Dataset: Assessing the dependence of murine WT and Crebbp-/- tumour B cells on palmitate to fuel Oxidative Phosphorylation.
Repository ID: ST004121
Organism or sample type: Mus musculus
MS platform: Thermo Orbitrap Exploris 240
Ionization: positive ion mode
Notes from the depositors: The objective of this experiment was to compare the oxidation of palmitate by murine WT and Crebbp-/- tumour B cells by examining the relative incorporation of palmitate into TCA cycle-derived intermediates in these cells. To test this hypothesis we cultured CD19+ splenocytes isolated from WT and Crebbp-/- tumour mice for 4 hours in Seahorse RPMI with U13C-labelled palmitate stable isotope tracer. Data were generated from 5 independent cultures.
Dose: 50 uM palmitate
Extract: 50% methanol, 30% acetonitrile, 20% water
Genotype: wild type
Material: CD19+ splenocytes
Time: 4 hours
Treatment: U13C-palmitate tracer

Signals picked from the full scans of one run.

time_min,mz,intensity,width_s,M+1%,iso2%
1.34,760.586,2.3e7,17,46,13
1.34,732.554,1.7e7,16,41,-
1.34,786.601,1.6e7,17,45,12
1.34,746.607,9.2e6,17,47,39
1.34,806.570,7.8e6,15,48,-
1.34,776.639,7.2e6,17,28,8
1.34,742.637,6.9e6,19,45,12
1.34,734.571,6.8e6,17,46,-
1.34,706.539,4.6e6,16,40,11
1.34,744.591,3.7e6,15,45,-
1.34,764.661,2.5e6,15,-,-
1.34,730.539,2.0e6,14,46,-
1.34,811.669,1.9e6,19,-,-
1.34,84.510,1.1e6,17,-,-
1.34,773.622,1.1e6,15,-,-
1.35,750.624,2.9e6,17,30,6
1.35,295.118,1.3e6,13,22,-
1.37,714.606,2.1e7,18,44,12
1.37,422.348,1.9e6,14,-,-
1.37,826.655,1.5e6,15,-,-
1.37,460.270,1.2e6,17,31,-
1.38,432.238,1.1e8,13,27,-
1.38,686.574,2.0e7,17,39,10
1.38,281.138,5.5e6,14,17,-
1.38,713.609,5.2e6,18,-,-
1.38,119.085,2.6e6,14,14,-
1.38,718.576,2.0e6,17,-,-
1.38,798.533,1.7e6,15,51,18
1.40,703.575,5.3e6,16,43,-
1.40,387.193,1.7e6,13,32,-
1.40,846.443,1.3e6,10,69,18
1.42,171.113,4.0e6,8,-,-
1.42,770.501,3.1e6,14,48,14
1.42,796.619,1.1e6,7,-,-
1.43,415.212,1.5e8,14,27,-
1.43,434.245,4.2e6,13,14,-
1.43,202.078,2.9e6,46,-,-
1.43,437.194,2.1e6,13,-,-
1.43,397.201,1.7e6,14,-,-
1.45,685.578,4.6e6,17,-,-
1.45,228.196,1.2e6,13,19,-
1.49,524.371,5.0e7,11,29,5
1.49,400.342,7.8e6,9,25,3
1.49,510.356,3.7e6,10,29,5
1.49,522.356,3.5e6,10,27,-
1.49,813.685,1.6e6,20,55,-
1.51,496.340,5.8e7,8,27,4
1.51,416.396,1.7e6,9,-,-
1.51,482.324,1.4e6,9,26,-
1.51,482.361,1.3e6,9,-,-
1.54,100.076,5.4e6,24,-,-
1.54,372.311,2.9e6,8,23,-
1.55,161.107,1.7e6,5,-,-
1.57,239.139,2.4e6,5,11,-
1.57,165.112,1.3e6,4,-,-
1.58,114.091,3.9e6,21,-,-
1.60,104.071,9.0e6,4,-,-
1.60,234.077,7.2e6,4,-,-
1.60,185.097,4.0e6,4,11,-
1.60,214.091,3.9e6,4,-,-
1.60,194.118,2.8e6,4,21,-
1.60,194.085,2.4e6,4,-,-
1.60,190.107,1.6e6,4,-,-
1.60,192.159,1.1e6,8,-,-
1.63,186.124,1.1e6,19,15,-
1.65,171.113,1.6e7,14,9,-
1.65,104.071,9.5e6,10,5,-
1.65,194.118,3.0e6,5,-,-
1.65,220.118,1.8e6,6,10,-
1.65,190.107,1.6e6,7,-,-
1.69,212.095,1.2e8,20,8,5
1.69,194.085,3.1e6,17,8,5
1.69,369.352,1.6e6,15,29,-
1.71,234.077,1.2e7,7,8,5
1.72,100.076,4.8e6,11,-,-
1.72,172.097,1.2e6,4,-,-
1.75,423.183,2.6e6,27,15,10
1.75,315.159,1.3e6,26,12,6
1.77,234.077,1.2e7,11,-,-
1.77,445.165,3.6e6,16,14,9
1.77,112.087,2.2e6,24,-,-
1.77,95.061,1.4e6,25,7,-
1.77,250.051,1.4e6,26,8,7
1.77,656.253,1.3e6,17,23,12
1.77,172.097,1.2e6,17,-,-
1.81,104.071,7.3e6,6,-,-
1.83,192.138,1.1e6,15,-,-
1.86,185.128,1.6e6,30,10,-
1.91,100.076,5.1e6,8,-,-
1.91,496.340,2.9e6,6,26,-
1.98,100.076,5.0e6,4,-,-
2.00,104.071,4.8e6,7,-,-
2.00,123.055,1.3e6,6,6,-
2.26,100.076,5.3e6,22,-,-
2.40,122.097,2.6e6,6,-,-
2.43,161.107,5.6e6,7,-,-
2.45,85.076,2.0e6,4,-,-
2.48,100.076,5.9e6,19,-,-
2.49,150.128,1.6e6,12,-,-
2.51,161.107,1.2e7,5,-,-
2.54,85.076,3.0e6,3,-,-
2.56,400.244,1.5e6,43,22,-
2.56,124.087,1.3e6,5,-,-
2.57,98.071,2.3e6,6,-,-
2.57,103.087,1.3e6,5,-,-
2.59,161.107,1.4e7,5,11,-
2.59,147.092,8.0e6,9,10,-
2.59,175.123,5.0e6,13,13,-
2.59,122.097,4.5e6,14,8,-
2.59,108.081,2.2e6,11,8,-
2.59,136.112,2.0e6,17,-,-
2.59,164.143,1.8e6,20,-,-
2.59,150.128,1.7e6,6,12,-
2.60,524.371,3.6e7,4,28,5
2.60,400.342,3.7e6,4,21,-
2.60,302.305,3.0e6,4,19,-
2.60,510.356,2.7e6,5,24,-
2.60,522.356,2.6e6,4,27,6
2.60,151.097,1.7e6,4,-,-
2.62,496.340,5.6e7,4,26,4
2.62,118.086,8.9e6,3,6,-
2.62,239.139,7.0e6,4,11,1
2.62,228.123,3.6e6,3,-,-
2.62,96.045,3.1e6,4,-,-
2.62,482.324,1.7e6,5,23,-
2.62,372.311,1.7e6,4,-,-
2.62,298.097,1.5e6,3,-,-
2.62,482.361,1.4e6,4,35,-
2.62,187.108,1.2e6,3,-,-
2.62,262.144,1.1e6,4,-,-
2.63,171.113,4.0e6,62,-,-
2.63,326.378,3.3e6,4,-,-
2.63,260.186,1.7e6,4,-,-
2.65,104.071,3.7e6,5,-,-
2.65,234.077,2.4e6,4,-,-
2.66,112.087,1.4e6,5,-,-
2.74,104.071,3.6e6,6,-,-
2.74,112.087,1.5e6,6,-,-
2.82,234.077,3.1e6,13,-,-
2.83,100.076,4.6e6,5,-,-
2.83,161.107,2.4e6,7,-,-
2.83,214.091,1.6e6,25,-,-
2.83,112.087,1.5e6,50,-,-
2.93,234.077,3.2e6,16,8,6
2.93,232.154,1.6e6,10,13,6
2.94,220.118,1.9e6,12,11,-
2.99,85.076,2.1e6,5,-,-
2.99,103.087,1.3e6,4,-,-
3.05,100.076,4.7e6,4,-,-
3.12,161.107,2.5e6,21,-,-
3.13,268.104,7.0e6,11,12,1
3.13,479.192,2.3e6,11,17,4
3.21,100.076,5.5e6,11,-,-
3.21,204.123,2.1e6,14,-,-
3.22,85.076,1.4e6,5,-,-
3.24,214.091,1.5e6,9,-,-
3.29,100.076,5.2e6,7,-,-
3.29,234.077,2.4e6,12,-,-
3.30,161.107,2.4e6,8,-,-
3.32,104.071,3.9e6,5,-,-
3.33,204.123,3.0e6,8,-,-
3.37,104.071,3.7e6,7,-,-
3.38,175.123,1.3e6,51,-,-
3.40,100.076,5.2e6,6,-,-
3.41,161.107,2.5e6,6,-,-
3.43,204.123,3.5e6,6,-,-
3.43,214.091,1.5e6,6,9,-
3.46,100.076,5.3e6,4,-,-
3.50,161.107,2.5e6,12,-,-
3.54,218.139,1.2e6,13,-,-
3.55,206.130,1.3e6,31,-,-
3.58,204.123,3.9e6,12,-,-
3.60,85.076,1.1e6,4,-,-
3.62,100.076,5.5e6,12,-,-
3.68,214.091,1.5e6,12,-,-
3.69,104.071,3.9e6,6,-,-
3.69,204.123,3.7e6,4,-,-
3.69,161.107,2.5e6,4,-,-
3.76,161.107,2.5e6,4,-,-
3.76,85.076,1.2e6,4,-,-
3.85,100.076,5.6e6,8,-,-
3.85,234.077,2.2e6,12,-,-
3.85,214.091,1.6e6,8,-,-
3.90,85.076,1.2e6,4,-,-
3.94,104.071,4.2e6,10,-,-
3.96,137.046,1.1e6,11,7,-
3.97,161.107,2.6e6,17,-,-
3.99,214.091,1.5e6,19,-,-
4.00,204.123,5.9e6,14,-,-
4.00,104.071,4.2e6,4,-,-
4.02,100.076,5.2e6,5,-,-
4.02,239.106,4.3e6,17,-,-
4.07,104.071,4.1e6,8,-,-
4.07,161.107,2.5e6,15,-,-
4.08,100.076,5.3e6,4,-,-
4.14,234.077,2.2e6,14,-,-
4.19,204.123,1.1e7,11,-,-
4.19,100.076,5.9e6,8,-,-
4.25,204.123,1.4e7,4,-,-
4.25,112.087,1.1e6,40,-,-
